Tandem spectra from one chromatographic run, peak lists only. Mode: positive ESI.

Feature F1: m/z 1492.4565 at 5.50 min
227.1006, 259
249.1288, 70
296.1973, 74
326.1707, 243
327.1698, 68
475.2236, 999
476.2240, 235
477.2259, 100
583.3224, 365
584.3289, 117
603.2831, 118
638.3470, 77
728.3917, 142
729.4026, 86
891.4572, 154
908.4899, 85
1056.0620, 86
1056.5691, 87
1057.0603, 80
1057.5408, 461
1058.5404, 288
1059.5563, 145

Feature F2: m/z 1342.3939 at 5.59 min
227.1031, 346
300.1933, 135
308.1988, 106
326.1709, 357
340.1628, 99
342.1816, 84
455.2678, 123
463.2567, 85
475.2229, 999
476.2252, 209
583.3232, 645
584.3286, 236
603.2803, 94
638.3487, 210
707.3771, 94
933.5413, 88
1032.6062, 220
1033.6099, 171
1057.5371, 518
1058.5430, 250
1059.5463, 107
1071.5850, 99

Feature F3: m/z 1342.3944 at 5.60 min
227.1034, 370
249.1249, 95
300.1924, 152
326.1714, 341
340.1602, 123
342.1794, 86
409.2455, 90
455.2658, 168
463.2529, 89
475.2223, 999
476.2249, 222
583.3240, 633
584.3285, 182
638.3527, 240
639.3538, 106
707.3760, 98
1032.6069, 245
1033.6118, 171
1057.5378, 346
1058.5413, 260
1059.5450, 91
1071.5902, 87

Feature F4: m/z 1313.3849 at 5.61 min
135.0030, 111
227.1022, 442
296.1962, 99
308.1966, 114
326.1723, 356
340.1637, 111
342.1833, 102
455.2625, 170
475.2206, 999
476.2256, 345
477.2261, 110
583.3221, 731
584.3267, 265
620.3440, 191
638.3453, 196
682.3905, 113
924.4995, 154
984.5511, 167
1032.6058, 260
1033.6119, 151
1057.5381, 542
1058.5389, 378

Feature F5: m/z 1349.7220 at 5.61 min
199.1078, 177
201.1239, 149
227.1032, 446
300.1940, 214
326.1707, 511
340.1622, 165
453.2458, 155
455.2636, 139
463.2542, 134
475.2214, 999
476.2251, 313
583.3261, 355
584.3359, 130
603.2790, 135
638.3494, 211
968.0205, 126
1032.6040, 131
1056.0602, 203
1056.5630, 206
1057.0636, 168
1057.5472, 244
1058.5343, 146

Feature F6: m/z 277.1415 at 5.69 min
147.9622, 40
171.0378, 63
173.0499, 114
183.0385, 46
201.0464, 999
219.0577, 348
277.1374, 40

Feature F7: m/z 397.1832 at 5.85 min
84.0433, 63
110.0724, 163
111.0754, 55
115.0892, 49
183.1493, 77
212.9375, 50
231.1236, 134
308.6776, 58
397.1852, 999

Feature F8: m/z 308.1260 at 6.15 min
70.0663, 120
94.0659, 54
231.1225, 58
249.1327, 42
308.1246, 999

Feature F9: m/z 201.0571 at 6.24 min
89.0388, 39
103.0555, 34
115.0544, 999
116.0603, 31
143.0483, 295
144.0535, 29
155.0564, 33
159.0446, 76
171.0450, 84
183.0102, 33
201.0557, 172

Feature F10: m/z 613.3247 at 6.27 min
201.0556, 36
286.1462, 131
308.1274, 999
309.1313, 268
309.2421, 92
310.1400, 34
328.1881, 214
329.1931, 43
423.1944, 46
611.2899, 36

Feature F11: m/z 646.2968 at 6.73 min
176.9915, 20
203.0526, 20
265.0085, 51
283.0197, 96
334.1418, 999
335.1451, 190
336.1473, 27
361.2753, 24
463.2212, 88
464.2284, 25
481.2335, 35
643.2874, 170
644.2874, 67

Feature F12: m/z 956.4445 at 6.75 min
334.1415, 999
335.1460, 191
336.1491, 25
337.2740, 726
338.2784, 158
339.2793, 29
478.2918, 95
479.2938, 29

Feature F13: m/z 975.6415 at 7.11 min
104.1073, 94
184.0737, 197
339.2904, 22
478.3298, 48
496.3405, 999
497.3437, 269
498.3455, 46
502.2905, 26

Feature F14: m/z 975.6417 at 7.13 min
104.1070, 191
164.0096, 38
184.0736, 332
195.0010, 24
339.2886, 55
363.2918, 21
459.2477, 55
460.2816, 46
478.3287, 62
479.3307, 37
485.2649, 60
493.3057, 20
496.3403, 999
497.3435, 262
498.3426, 24
502.2935, 91
518.3223, 54
522.3591, 39
544.3401, 178
545.3408, 33
568.3301, 30
973.6132, 25

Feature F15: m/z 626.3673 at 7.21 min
122.0617, 75
140.0699, 30
152.0714, 48
170.0812, 38
184.0745, 25
188.0921, 171
220.0369, 72
276.0635, 52
476.9955, 22
477.9886, 31
478.9903, 35
540.0013, 27
541.0086, 82
542.0136, 24
542.3251, 167
543.3279, 60
544.3363, 43
559.0221, 27
590.3418, 23
622.0276, 43
623.0314, 999
624.0336, 280

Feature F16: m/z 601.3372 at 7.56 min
123.1180, 22
125.0011, 29
155.0104, 110
173.0229, 22
184.0733, 999
185.0758, 67
261.0393, 30
317.0622, 28
341.3053, 768
342.3102, 143

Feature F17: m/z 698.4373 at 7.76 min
86.0972, 37
146.9822, 85
184.0741, 999
185.0774, 57
235.1284, 21
393.3356, 33
491.3744, 37
513.3567, 437
514.3578, 94
515.3673, 38
637.3481, 117
638.3450, 68
646.4389, 22
695.3963, 34
696.4254, 100
698.4346, 32

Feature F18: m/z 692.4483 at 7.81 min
86.0973, 30
146.9802, 38
184.0734, 999
185.0760, 59
505.3897, 138
506.3917, 28
510.2953, 25
513.3535, 186
514.3594, 33
549.4159, 34
550.4268, 22
551.3917, 67
637.3470, 103
638.3533, 22
689.3521, 20
692.4445, 94

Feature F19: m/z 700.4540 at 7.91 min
95.0847, 21
99.0449, 36
125.0015, 25
184.0738, 999
185.0778, 38
341.3040, 29
395.3158, 31
439.3409, 273
440.3460, 114
539.4067, 26
559.3937, 44
700.4549, 32

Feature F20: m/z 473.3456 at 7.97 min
86.0955, 53
184.0754, 157
473.3433, 999

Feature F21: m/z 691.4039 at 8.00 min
121.0997, 27
125.0000, 28
135.1182, 19
184.0740, 849
185.0770, 22
221.1591, 17
281.1765, 24
307.2257, 24
313.2068, 20
313.2723, 22
335.2565, 31
413.1777, 70
513.3571, 55
519.2917, 207
520.2914, 35
549.4155, 21
551.4294, 76
688.4537, 41
688.8958, 20
689.4530, 17
691.4037, 999

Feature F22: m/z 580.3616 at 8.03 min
91.0549, 27
99.0454, 87
109.1010, 35
141.0904, 27
173.0802, 40
184.0724, 70
215.1282, 24
268.2746, 22
340.3166, 23
341.3074, 54
342.3075, 22
395.3159, 116
439.3404, 999
440.3458, 324
441.3477, 59
578.4255, 21

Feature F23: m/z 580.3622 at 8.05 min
95.0890, 39
99.0444, 56
109.1021, 39
124.0776, 44
125.0991, 40
129.0539, 40
173.0820, 36
184.0734, 113
267.2652, 55
310.3091, 38
341.3031, 68
395.3164, 70
439.3407, 999
440.3447, 243
441.3828, 32
577.4179, 47

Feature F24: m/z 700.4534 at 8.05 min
86.0970, 34
121.1001, 30
124.9997, 22
184.0734, 999
185.0783, 42
207.9974, 26
239.1652, 36
241.1436, 42
335.2566, 43
425.1755, 77
517.3854, 46
519.2916, 57
520.2917, 30
700.4552, 96

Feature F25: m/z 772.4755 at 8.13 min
137.0597, 149
184.0731, 314
231.1754, 75
249.1837, 130
277.1800, 999
278.1843, 225
283.0202, 93
320.2244, 63
337.2754, 178
338.2768, 46
351.2162, 193
515.3680, 85
610.4557, 40
611.4669, 62
612.4742, 43
613.4461, 836
614.4493, 318
615.4514, 88
631.4573, 267
632.4578, 129
754.4711, 86
772.4745, 77

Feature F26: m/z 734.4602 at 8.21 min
123.0446, 26
184.0744, 107
189.1641, 49
217.1593, 38
235.1693, 61
263.1647, 358
264.1679, 78
281.1761, 21
313.2750, 107
314.2771, 34
324.2152, 21
337.2021, 68
377.2668, 999
378.2694, 277
379.2723, 42
575.4302, 149
576.4336, 61
593.4406, 257
594.4449, 104
734.4618, 30

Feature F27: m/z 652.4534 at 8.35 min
149.1302, 77
167.1445, 80
184.0735, 999
185.0758, 68
195.1341, 38
241.1825, 90
259.1923, 43
313.2752, 37
327.2906, 38
479.3727, 90
480.3774, 41
511.4368, 477
512.4320, 168
513.4341, 54
617.4227, 42
650.4394, 145

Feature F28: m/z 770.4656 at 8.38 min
184.0735, 505
277.2186, 43
335.2609, 40
373.1984, 71
415.2187, 49
489.3665, 34
507.4047, 110
508.4070, 48
529.3898, 41
611.4674, 88
612.4675, 38
613.4792, 75
626.4481, 65
627.4680, 57
629.4408, 999
630.4438, 470
631.4500, 85
647.4500, 139
648.4582, 61
727.4174, 353
728.4189, 222
770.4565, 679

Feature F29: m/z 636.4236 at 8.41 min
95.0870, 33
109.1024, 53
123.1180, 26
147.1167, 43
165.1292, 43
183.1369, 26
184.0717, 50
208.1696, 56
226.1822, 56
239.2371, 58
257.1818, 41
313.2717, 55
362.1698, 27
380.1797, 27
467.3725, 121
468.3795, 27
481.3911, 35
495.4037, 999
496.4079, 355
497.4155, 64
618.4105, 60
619.4185, 26

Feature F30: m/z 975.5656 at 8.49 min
184.0735, 17
306.2790, 11
313.2679, 5
335.2663, 6
353.2685, 23
354.2634, 8
519.2696, 5
575.5046, 6
644.0049, 9
681.3461, 48
682.3464, 13
697.3356, 17
698.3441, 6
813.5234, 11
975.5661, 999

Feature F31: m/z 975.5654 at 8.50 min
184.0747, 10
335.2571, 8
353.2662, 27
354.2694, 5
373.2122, 6
644.0109, 16
645.0204, 6
681.3440, 31
682.3414, 13
683.3531, 5
697.3376, 25
698.3413, 9
813.5057, 6
975.5653, 999

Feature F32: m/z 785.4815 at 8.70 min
149.1327, 8
184.0734, 364
185.0760, 16
275.1985, 8
307.2243, 11
317.2098, 8
335.2605, 14
375.2295, 13
429.3000, 33
430.2996, 9
491.2608, 144
492.2666, 47
493.2726, 13
535.2896, 51
536.2870, 17
605.5494, 13
609.4479, 9
613.4805, 11
643.4554, 8
647.4813, 10
783.4833, 9
785.4799, 999

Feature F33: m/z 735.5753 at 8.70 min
124.9989, 24
184.0736, 999
185.0770, 53
375.2302, 48
376.2325, 27
379.2822, 796
380.2874, 199
381.2888, 42
571.4335, 21

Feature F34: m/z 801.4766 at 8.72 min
184.0737, 999
185.0789, 53
491.2615, 315
492.2681, 85
550.2775, 53
563.2890, 105
673.3950, 96
674.3923, 88
675.3712, 275
676.3721, 103
677.3864, 47
714.4308, 103
715.4036, 395
716.4045, 171
743.4281, 57
755.4357, 839
756.4384, 374
757.4391, 136
783.4644, 181
784.4741, 136
799.4620, 280
801.4777, 584

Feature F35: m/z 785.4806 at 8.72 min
86.0964, 14
95.0860, 14
125.0010, 20
184.0734, 685
185.0757, 30
317.2069, 14
335.2570, 40
375.2245, 20
491.2602, 125
492.2612, 39
507.2556, 30
519.2925, 25
535.2868, 43
536.2898, 17
603.5367, 14
605.5533, 21
609.4486, 26
783.4661, 19
785.4800, 999

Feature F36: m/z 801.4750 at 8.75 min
86.0967, 24
133.1025, 26
184.0737, 999
185.0782, 71
335.2562, 33
425.1758, 23
491.2569, 76
591.3163, 21
659.4887, 30
673.3929, 25
675.3704, 260
676.3771, 109
677.3826, 33
714.4262, 22
715.4004, 95
716.4062, 27
755.4316, 94
756.4321, 43
757.4460, 30
783.4590, 44
799.4604, 161
801.4731, 230

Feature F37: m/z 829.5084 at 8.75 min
184.0732, 999
185.0763, 59
186.0805, 24
519.2953, 50
551.2844, 45
649.4432, 69
650.4437, 27
687.5256, 22
773.4366, 36
829.5061, 678

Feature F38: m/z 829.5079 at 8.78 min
184.0733, 999
185.0763, 67
519.2933, 46
551.2883, 24
649.4437, 44
773.4333, 39
826.4797, 44
827.5009, 42
829.5067, 470

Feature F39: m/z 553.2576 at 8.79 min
311.2942, 52
419.1756, 80
420.1876, 76
550.6289, 819
551.3691, 76
551.6342, 271
553.2554, 999

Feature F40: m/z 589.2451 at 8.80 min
184.0749, 8
471.2195, 16
472.2139, 17
473.2316, 14
474.2370, 17
484.2251, 13
485.2357, 97
486.2355, 23
487.2470, 24
488.2176, 8
488.2469, 9
489.2266, 9
501.2260, 12
502.2274, 8
529.2222, 126
530.2300, 84
531.2375, 75
532.2468, 50
533.2524, 15
557.2179, 9
587.5522, 36
589.2455, 999

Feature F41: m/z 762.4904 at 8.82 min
95.0860, 23
107.0866, 25
121.1006, 23
133.1003, 24
145.1015, 22
184.0735, 999
185.0773, 54
219.1752, 185
241.1432, 21
275.2010, 74
276.2029, 28
307.2261, 228
308.2267, 39
321.2108, 26
335.2563, 45
336.2624, 25
349.2364, 55
581.4175, 158
582.4208, 55
621.4750, 26
760.4988, 28
760.5913, 28

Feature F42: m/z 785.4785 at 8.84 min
184.0735, 999
185.0767, 46
491.2626, 47
507.2565, 56
508.2643, 20
783.4655, 332
785.4785, 460

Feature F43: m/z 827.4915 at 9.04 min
184.0735, 999
185.0744, 53
331.1887, 42
519.2882, 40
520.2955, 22
549.2665, 34
825.5601, 24
827.4896, 973

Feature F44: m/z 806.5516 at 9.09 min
86.0971, 52
146.9813, 60
184.0736, 999
185.0774, 68
621.4549, 25
623.4636, 32
624.4630, 28
625.4438, 590
626.4473, 238
627.4598, 50
629.4773, 79
749.4350, 547
750.4418, 196
751.4452, 59
753.4707, 41
806.5474, 72

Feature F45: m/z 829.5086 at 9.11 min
184.0737, 935
385.1864, 136
519.2933, 363
520.2963, 136
578.3063, 282
579.3092, 138
591.3120, 229
647.3726, 135
651.4596, 135
661.3936, 168
662.4009, 237
701.4218, 218
702.4309, 458
703.4325, 148
741.4536, 123
742.4592, 180
743.4370, 154
783.4639, 285
784.4677, 123
811.4960, 451
812.4996, 307
829.5071, 999

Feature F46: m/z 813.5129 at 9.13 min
184.0735, 921
185.0759, 44
519.2936, 97
520.2966, 29
535.2876, 82
536.2934, 27
633.4490, 36
757.4420, 22
813.5121, 999

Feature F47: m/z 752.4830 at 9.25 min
95.0852, 36
133.1008, 52
135.1162, 33
145.1003, 35
159.1164, 32
179.1427, 45
184.0735, 59
259.2053, 62
277.2164, 64
302.2490, 35
315.2328, 88
333.2450, 32
339.2903, 36
571.4717, 41
593.4543, 43
595.4701, 36
597.4875, 999
598.4905, 232
611.4672, 42
613.4811, 273
614.4879, 106
752.4841, 52

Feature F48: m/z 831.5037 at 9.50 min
133.0997, 53
145.1010, 32
147.1177, 36
159.1160, 45
173.1336, 50
184.0740, 999
185.0764, 85
217.1937, 40
241.1958, 130
259.2077, 122
260.2057, 40
275.2010, 26
313.2735, 288
314.2761, 89
315.2324, 173
316.2346, 58
333.2443, 41
367.2851, 34
571.4722, 940
572.4738, 445
573.4784, 92
831.5099, 29

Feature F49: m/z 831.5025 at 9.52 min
131.0851, 27
133.1014, 44
147.1181, 31
159.1171, 27
161.1328, 46
184.0739, 786
185.0773, 36
217.1984, 56
231.2125, 33
239.2367, 45
241.1963, 119
257.1906, 30
259.2059, 139
260.2087, 39
313.2752, 376
314.2802, 66
315.2321, 212
316.2386, 63
341.3062, 30
571.4728, 999
572.4752, 438
573.4808, 85

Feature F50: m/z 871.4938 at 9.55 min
184.0739, 302
220.0354, 27
283.0194, 999
284.0223, 56
571.4706, 104
572.4771, 37
593.4535, 111
594.4558, 52
595.4710, 254
596.4753, 141
609.4500, 27
611.4645, 73
612.4829, 37
613.4714, 28
813.5125, 33
853.4840, 336
854.4873, 157
855.4856, 50
868.5731, 29
869.5538, 33
869.7233, 56
871.4967, 84

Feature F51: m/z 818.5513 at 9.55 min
86.0960, 27
101.0944, 22
146.9828, 50
184.0736, 999
185.0763, 61
519.2909, 21
577.4464, 57
627.5004, 35
635.4647, 596
636.4681, 252
637.4749, 117
638.4836, 34
639.4934, 67
677.5350, 56
678.5396, 42
759.4558, 391
760.4603, 203
761.4649, 79
763.4835, 28
814.5111, 43
815.5263, 99
816.5699, 51

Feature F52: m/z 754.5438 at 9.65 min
109.0992, 7
119.0851, 6
135.1162, 10
161.1311, 10
164.0088, 9
179.1436, 8
184.0736, 108
259.2072, 6
277.2164, 21
339.2885, 14
351.2524, 6
597.4874, 16
599.5043, 24
600.5059, 7
611.4656, 8
613.4825, 7
615.4991, 72
616.5001, 26
617.4530, 7
617.5010, 9
752.4891, 6
754.5439, 999

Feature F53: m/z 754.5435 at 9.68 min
120.9662, 354
121.1019, 43
135.1161, 29
145.9972, 42
164.0087, 973
184.0733, 462
261.2236, 39
277.2159, 29
437.2049, 120
455.2219, 41
595.4734, 482
596.4747, 148
597.4829, 78
599.5038, 33
615.5007, 161
616.5054, 60
617.4547, 940
618.4567, 305
635.4658, 54
715.4310, 443
716.4355, 110
754.5435, 999

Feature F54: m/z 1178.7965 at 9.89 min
146.9821, 74
184.0739, 999
185.0771, 62
595.4736, 29
617.4551, 149
618.4603, 51
741.4476, 172
742.4498, 71
778.5388, 336
779.5414, 165
780.5439, 43
800.5209, 516
801.5227, 252
802.5245, 69

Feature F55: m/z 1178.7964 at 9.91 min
86.0969, 29
146.9820, 79
184.0738, 999
185.0763, 58
595.4725, 29
617.4560, 137
618.4589, 60
741.4478, 164
742.4493, 75
778.5374, 344
779.5423, 173
780.5439, 48
800.5198, 533
801.5243, 246
802.5275, 70

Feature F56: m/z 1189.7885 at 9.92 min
86.0971, 37
146.9819, 146
184.0738, 92
500.3141, 37
595.4699, 63
596.4755, 28
617.4542, 235
618.4590, 110
619.4586, 22
741.4471, 348
742.4542, 146
743.4578, 33
778.5465, 22
800.5212, 999
801.5247, 479
802.5279, 142
803.5260, 25

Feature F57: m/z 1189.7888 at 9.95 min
86.0968, 27
146.9825, 134
184.0733, 73
500.3161, 29
595.4728, 45
596.4770, 29
617.4567, 232
618.4577, 108
619.4644, 26
741.4462, 308
742.4529, 128
743.4530, 22
778.5365, 28
800.5202, 999
801.5231, 441
802.5271, 130
803.5308, 28

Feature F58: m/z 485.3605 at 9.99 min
109.1034, 57
179.0672, 68
181.0817, 59
228.2292, 70
255.2366, 81
256.2623, 102
283.2609, 111
284.2617, 57
483.3769, 394
485.3611, 999

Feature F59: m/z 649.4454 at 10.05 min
184.0737, 21
315.1938, 365
316.1995, 70
335.2583, 30
357.2400, 7
371.2205, 116
372.2226, 41
646.4738, 9
647.4517, 20
649.4437, 999

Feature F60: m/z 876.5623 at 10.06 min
95.0867, 21
121.1032, 21
184.0727, 68
188.0913, 143
206.1056, 38
220.0375, 23
250.0484, 23
261.2260, 24
286.0712, 38
304.0795, 25
573.4889, 999
574.4922, 400
575.4987, 85
858.5532, 31
876.5593, 34

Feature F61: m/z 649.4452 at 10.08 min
109.1026, 15
155.1084, 21
184.0731, 58
264.2656, 19
315.1942, 248
316.1978, 55
333.2042, 22
335.2585, 29
371.2218, 134
372.2221, 32
479.2560, 14
489.3652, 15
500.4827, 14
646.4229, 35
646.4719, 85
647.4764, 135
647.5679, 33
649.4470, 999

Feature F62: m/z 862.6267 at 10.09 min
184.0732, 360
227.9133, 101
252.2713, 117
264.2693, 999
265.2733, 183
277.1799, 275
278.1847, 131
282.2814, 203
490.1396, 84
502.4992, 153
520.5104, 531
521.5109, 201
597.4919, 176
699.5624, 95
700.5592, 257
824.3936, 223
825.3925, 123
842.4055, 163
844.6165, 120
845.6157, 106
856.3809, 85
859.5894, 84

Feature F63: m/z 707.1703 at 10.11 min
73.0475, 23
184.0729, 162
225.0649, 42
281.0515, 31
285.0120, 68
299.0588, 45
301.0652, 29
335.2859, 27
341.0161, 31
355.0697, 66
356.0714, 41
357.0699, 113
360.0327, 31
373.0998, 36
421.2289, 27
565.4821, 27
571.4697, 148
703.5089, 39
704.4807, 28
704.5256, 28
705.5218, 128
707.1689, 999

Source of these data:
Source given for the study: food metagenome
Instrument: maXis
Preparation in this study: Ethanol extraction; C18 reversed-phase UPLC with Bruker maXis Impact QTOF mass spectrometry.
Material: food
Extract: ethanol
Method: C18 RP-UPLC, Bruker maXis Impact QTOF
Study: ONR - Human Diet - QTOF
